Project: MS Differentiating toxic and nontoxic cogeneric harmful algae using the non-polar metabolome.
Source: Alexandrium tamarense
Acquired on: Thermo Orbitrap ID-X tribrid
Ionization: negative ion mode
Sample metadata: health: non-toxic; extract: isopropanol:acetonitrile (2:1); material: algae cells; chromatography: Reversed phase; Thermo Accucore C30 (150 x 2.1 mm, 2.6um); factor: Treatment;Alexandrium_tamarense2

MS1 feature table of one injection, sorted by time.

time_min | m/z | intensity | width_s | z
2.32 | 765.552 | 2.3e5 | 17 | -
2.32 | 525.364 | 2.3e5 | 3 | -
2.32 | 471.333 | 2.3e5 | 6 | -
2.32 | 793.547 | 2.1e5 | 6 | -
2.32 | 517.368 | 1.5e5 | 5 | -
2.32 | 501.336 | 1.3e5 | 6 | -
2.32 | 744.400 | 1.2e5 | 4 | -
2.32 | 710.529 | 1.2e5 | 6 | -
2.33 | 757.435 | 6.5e5 | 7 | 1
2.33 | 425.306 | 5.5e5 | 3 | -
2.33 | 781.436 | 5.2e5 | 3 | 1
2.33 | 877.499 | 5.1e5 | 3 | 1
2.33 | 962.932 | 4.5e5 | 5 | -
2.33 | 817.412 | 4.2e5 | 7 | -
2.33 | 656.333 | 4.1e5 | 2 | -
2.33 | 641.463 | 4.0e5 | 4 | 1
2.33 | 437.258 | 3.5e5 | 3 | -
2.33 | 619.361 | 3.4e5 | 3 | -
2.33 | 173.435 | 3.4e5 | 10 | -
2.33 | 887.483 | 3.3e5 | 6 | -
2.33 | 733.392 | 3.2e5 | 4 | 2
2.33 | 717.425 | 3.2e5 | 6 | -
2.33 | 361.251 | 3.1e5 | 4 | -
2.33 | 767.462 | 2.9e5 | 2 | -
2.33 | 730.494 | 2.5e5 | 3 | -
2.33 | 519.370 | 2.3e5 | 2 | -
2.33 | 409.263 | 2.2e5 | 3 | -
2.33 | 882.538 | 2.1e5 | 2 | -
2.33 | 605.442 | 2.1e5 | 9 | -
2.33 | 741.516 | 2.0e5 | 4 | -
2.33 | 475.357 | 1.6e5 | 4 | -
2.33 | 755.474 | 1.2e5 | 4 | -
2.33 | 551.360 | 1.2e5 | 3 | -
2.34 | 231.932 | 5.5e5 | 6 | -
2.34 | 779.414 | 1.9e5 | 3 | -
2.34 | 1380.882 | 1.6e5 | 2 | -
2.34 | 763.537 | 1.3e5 | 6 | -
2.34 | 727.536 | 1.2e5 | 5 | -
2.34 | 170.833 | 5.9e5 | 3 | -
2.34 | 793.412 | 3.7e5 | 9 | -
2.34 | 168.836 | 3.4e5 | 2 | -
2.34 | 657.404 | 3.4e5 | 4 | -
2.34 | 847.486 | 2.6e5 | 3 | -
2.34 | 931.471 | 2.6e5 | 3 | -
2.34 | 172.830 | 2.2e5 | 3 | -
2.34 | 480.415 | 1.8e5 | 3 | -
2.34 | 927.494 | 1.4e5 | 3 | -
2.35 | 415.307 | 1.8e5 | 2 | -
2.36 | 890.564 | 4.3e5 | 9 | -
2.36 | 373.194 | 4.1e5 | 3 | -
2.36 | 743.438 | 3.1e5 | 9 | -
2.36 | 838.551 | 1.6e5 | 3 | -
2.36 | 771.469 | 1.3e5 | 6 | -
2.38 | 349.241 | 7.6e5 | 4 | -
2.38 | 377.268 | 4.7e5 | 7 | -
2.38 | 421.275 | 3.9e5 | 3 | -
2.38 | 677.500 | 1.9e5 | 16 | -
2.38 | 794.416 | 1.8e5 | 5 | -
2.39 | 687.393 | 7.8e5 | 3 | -
2.39 | 869.473 | 7.2e5 | 3 | 1
2.39 | 607.458 | 7.1e5 | 5 | 1
2.39 | 759.451 | 7.1e5 | 4 | 1
2.39 | 621.473 | 6.6e5 | 6 | 1
2.39 | 921.525 | 5.5e5 | 5 | -
2.39 | 565.410 | 5.3e5 | 3 | -
2.39 | 443.302 | 5.1e5 | 3 | -
2.39 | 765.446 | 4.7e5 | 3 | 1
2.39 | 540.436 | 4.5e5 | 6 | -
2.39 | 925.606 | 4.3e5 | 2 | -
2.39 | 327.290 | 4.0e5 | 4 | -
2.39 | 173.435 | 3.6e5 | 7 | -
2.39 | 341.269 | 3.6e5 | 3 | -
2.39 | 625.362 | 3.6e5 | 3 | -
2.39 | 584.461 | 3.4e5 | 7 | -
2.39 | 853.543 | 3.4e5 | 4 | -
2.39 | 707.510 | 3.3e5 | 6 | -
2.39 | 837.548 | 3.1e5 | 9 | -
2.39 | 781.478 | 3.1e5 | 4 | -
2.39 | 779.462 | 2.8e5 | 5 | -
2.39 | 779.568 | 2.8e5 | 7 | -
2.39 | 607.385 | 2.7e5 | 3 | -
2.39 | 723.505 | 2.2e5 | 8 | -
2.40 | 527.433 | 7.7e5 | 6 | 1
2.40 | 569.442 | 7.6e5 | 6 | 1
2.40 | 805.488 | 7.0e5 | 3 | 1
2.40 | 511.438 | 6.9e5 | 6 | -
2.40 | 623.452 | 6.9e5 | 4 | 1
2.40 | 842.491 | 6.8e5 | 4 | -
2.40 | 643.338 | 6.8e5 | 3 | -
2.40 | 611.452 | 6.5e5 | 10 | 1
2.40 | 593.442 | 6.0e5 | 4 | 1
2.40 | 541.449 | 5.9e5 | 6 | 1
2.40 | 481.300 | 5.6e5 | 2 | -
2.40 | 463.380 | 5.5e5 | 5 | -
2.40 | 681.494 | 5.5e5 | 7 | -
2.40 | 611.489 | 4.8e5 | 7 | 1
2.40 | 635.489 | 4.8e5 | 5 | -
2.40 | 787.477 | 4.5e5 | 3 | -
2.40 | 892.580 | 4.4e5 | 9 | 1
2.40 | 598.328 | 4.2e5 | 3 | -
2.40 | 655.479 | 3.8e5 | 6 | -
2.40 | 582.482 | 3.7e5 | 12 | -
2.40 | 568.325 | 3.7e5 | 2 | -
2.40 | 585.364 | 3.6e5 | 3 | -
2.40 | 441.395 | 3.6e5 | 5 | -
2.40 | 885.569 | 3.6e5 | 4 | -
2.40 | 753.552 | 3.5e5 | 7 | -
2.40 | 401.291 | 3.4e5 | 6 | -
2.40 | 751.536 | 3.3e5 | 7 | -
2.40 | 679.479 | 3.2e5 | 5 | -
2.40 | 430.195 | 3.2e5 | 4 | -
2.40 | 697.526 | 3.2e5 | 18 | 1
2.40 | 618.377 | 3.0e5 | 2 | -
2.40 | 809.579 | 3.0e5 | 4 | -
2.40 | 641.499 | 2.9e5 | 7 | -
2.40 | 663.484 | 2.9e5 | 6 | -
2.40 | 649.468 | 2.8e5 | 6 | -
2.40 | 739.537 | 2.8e5 | 12 | -
2.40 | 545.363 | 2.8e5 | 6 | -
2.40 | 680.519 | 2.8e5 | 19 | -
2.40 | 795.563 | 2.7e5 | 6 | -
2.40 | 635.452 | 2.7e5 | 9 | -
2.40 | 691.515 | 2.6e5 | 6 | -
2.40 | 635.506 | 2.3e5 | 3 | -
2.40 | 842.527 | 2.2e5 | 2 | -
2.40 | 637.432 | 2.0e5 | 4 | -
2.40 | 769.547 | 2.0e5 | 10 | -
2.41 | 637.468 | 7.6e5 | 7 | 1
2.41 | 653.500 | 7.6e5 | 5 | -
2.41 | 521.422 | 7.4e5 | 6 | 1
2.41 | 353.306 | 7.3e5 | 3 | -
2.41 | 665.500 | 7.1e5 | 6 | 1
2.41 | 709.435 | 6.0e5 | 6 | -
2.41 | 455.338 | 5.8e5 | 4 | -
2.41 | 399.312 | 5.6e5 | 4 | -
2.41 | 695.510 | 5.6e5 | 6 | 1
2.41 | 675.425 | 5.3e5 | 3 | 2
2.41 | 651.484 | 5.1e5 | 7 | 1
2.41 | 555.426 | 5.1e5 | 12 | -
2.41 | 649.505 | 5.1e5 | 4 | -
2.41 | 723.542 | 5.0e5 | 6 | -
2.41 | 669.354 | 4.9e5 | 2 | -
2.41 | 577.447 | 4.6e5 | 4 | -
2.41 | 709.526 | 4.6e5 | 7 | 1
2.41 | 549.417 | 4.5e5 | 4 | -
2.41 | 159.975 | 4.5e5 | 7 | -
2.41 | 624.492 | 4.5e5 | 6 | -
2.41 | 499.365 | 4.0e5 | 4 | -
2.41 | 599.395 | 4.0e5 | 3 | -
2.41 | 591.463 | 3.9e5 | 6 | -
2.41 | 908.575 | 3.7e5 | 9 | 1
2.41 | 405.265 | 3.6e5 | 4 | -
2.41 | 721.412 | 3.6e5 | 6 | -
2.41 | 529.368 | 3.5e5 | 5 | -
2.41 | 893.538 | 3.5e5 | 2 | -
2.41 | 583.494 | 3.5e5 | 6 | -
2.41 | 626.508 | 3.3e5 | 4 | -
2.41 | 669.495 | 3.1e5 | 12 | -
2.41 | 655.515 | 3.0e5 | 6 | -
2.41 | 533.422 | 3.0e5 | 3 | -
2.41 | 849.501 | 2.9e5 | 6 | -
2.41 | 883.509 | 2.9e5 | 2 | -
2.41 | 493.427 | 2.8e5 | 4 | -
2.41 | 781.547 | 2.8e5 | 12 | -
2.41 | 669.437 | 2.7e5 | 2 | -
2.41 | 605.478 | 2.7e5 | 5 | -
2.41 | 767.532 | 2.6e5 | 7 | -
2.41 | 367.321 | 2.5e5 | 5 | -
2.41 | 480.378 | 2.5e5 | 3 | -
2.41 | 907.510 | 2.5e5 | 9 | -
2.41 | 553.483 | 2.4e5 | 4 | -
2.41 | 613.468 | 2.3e5 | 7 | -
2.41 | 763.573 | 2.2e5 | 4 | -
2.41 | 668.482 | 2.1e5 | 17 | -
2.41 | 837.610 | 1.9e5 | 7 | -
2.42 | 579.462 | 7.1e5 | 8 | 1
2.42 | 513.417 | 6.1e5 | 10 | 1
2.42 | 597.473 | 5.4e5 | 7 | -
2.42 | 743.396 | 5.3e5 | 6 | 1
2.42 | 525.453 | 4.2e5 | 5 | -
2.42 | 563.431 | 4.0e5 | 5 | -
2.42 | 737.521 | 3.8e5 | 5 | -
2.42 | 609.400 | 3.8e5 | 3 | -
2.42 | 721.526 | 3.5e5 | 8 | -
2.42 | 711.541 | 3.1e5 | 6 | -
2.42 | 749.461 | 3.0e5 | 4 | -
2.42 | 645.437 | 3.0e5 | 3 | -
2.42 | 397.296 | 3.0e5 | 6 | -
2.42 | 665.463 | 2.9e5 | 10 | -
2.42 | 863.436 | 2.9e5 | 7 | -
2.42 | 767.568 | 2.6e5 | 8 | -
2.42 | 725.557 | 2.6e5 | 7 | -
2.42 | 701.428 | 2.4e5 | 6 | -
2.42 | 482.430 | 2.3e5 | 6 | -
2.42 | 855.559 | 2.1e5 | 9 | -
2.42 | 325.184 | 1.9e5 | 3 | -
2.42 | 721.453 | 1.8e5 | 13 | -
2.43 | 467.411 | 7.5e5 | 5 | 1
2.43 | 397.369 | 7.0e5 | 4 | -
2.43 | 855.490 | 6.6e5 | 7 | 1
